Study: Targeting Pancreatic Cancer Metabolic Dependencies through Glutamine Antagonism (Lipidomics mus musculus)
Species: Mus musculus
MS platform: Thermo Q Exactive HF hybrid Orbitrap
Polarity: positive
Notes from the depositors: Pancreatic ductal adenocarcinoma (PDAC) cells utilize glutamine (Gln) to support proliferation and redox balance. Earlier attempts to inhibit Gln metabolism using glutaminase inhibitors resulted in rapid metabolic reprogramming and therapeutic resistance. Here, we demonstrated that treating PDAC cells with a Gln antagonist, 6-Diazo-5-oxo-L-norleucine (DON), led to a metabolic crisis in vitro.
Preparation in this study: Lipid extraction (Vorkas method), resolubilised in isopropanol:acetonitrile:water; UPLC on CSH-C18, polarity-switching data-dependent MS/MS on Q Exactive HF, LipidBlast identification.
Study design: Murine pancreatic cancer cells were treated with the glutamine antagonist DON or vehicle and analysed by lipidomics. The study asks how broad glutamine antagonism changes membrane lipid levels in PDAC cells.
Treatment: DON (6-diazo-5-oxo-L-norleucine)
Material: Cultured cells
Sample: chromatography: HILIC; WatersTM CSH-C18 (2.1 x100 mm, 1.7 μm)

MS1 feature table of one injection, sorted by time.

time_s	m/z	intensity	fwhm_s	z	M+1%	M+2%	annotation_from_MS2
891	772.584	2.4e5	7	1	64	13
893	761.652	2.3e5	4	-	-	-
894	636.555	4.0e5	7	1	42	8
896	635.521	2.2e5	5	-	-	-
897	799.667	6.0e5	5	1	55	14
897	798.636	5.1e5	6	1	44	-
897	756.589	3.7e5	6	1	47	14
898	781.677	4.2e5	5	1	44	10
898	718.574	2.3e5	5	1	51	-
899	772.621	1.6e6	6	1	49	-	PC O-36:2, C44H86NO7P [M+H]+
899	794.602	2.7e5	6	1	40	-
902	605.584	1.3e6	5	1	41	8
902	610.539	8.5e5	5	1	39	7
902	754.573	3.6e5	5	1	53	-
903	748.621	2.2e6	5	1	47	12	PC O-34:0, C42H86NO7P [M+H]+
903	770.603	2.9e5	5	1	50	-
903	598.540	2.3e5	7	1	46	-
905	800.652	1.1e6	12	1	52	14
905	623.619	4.8e5	8	1	45	7
905	565.566	4.8e5	7	1	39	5
906	774.636	7.5e6	8	1	50	13	PC O-36:1, C44H88NO7P [M+H]+
906	796.618	1.1e6	8	1	48	10
906	644.561	4.4e5	5	1	42	-
906	649.516	3.1e5	5	1	51	-
906	627.534	2.8e5	5	1	42	-
906	881.595	2.2e5	8	1	55	12
908	756.589	3.3e5	6	1	48	-
911	730.574	1.6e6	5	1	45	11
911	752.555	3.8e5	5	1	51	-
912	552.534	4.4e5	5	1	37	-
912	610.588	3.9e5	5	1	41	9
912	826.667	2.5e5	8	1	55	13
914	758.221	5.8e6	9	1	74	56
914	799.247	2.1e6	9	1	73	53
914	651.553	4.7e5	4	-	-	-
915	813.683	1.0e7	6	1	54	15	SM 42:2;O2, C47H93N2O6P [M+H]+
915	835.665	3.1e6	6	1	53	13
915	920.642	3.8e5	6	1	49	-
915	836.166	2.8e5	5	-	-	-
917	732.589	1.4e6	7	1	44	10
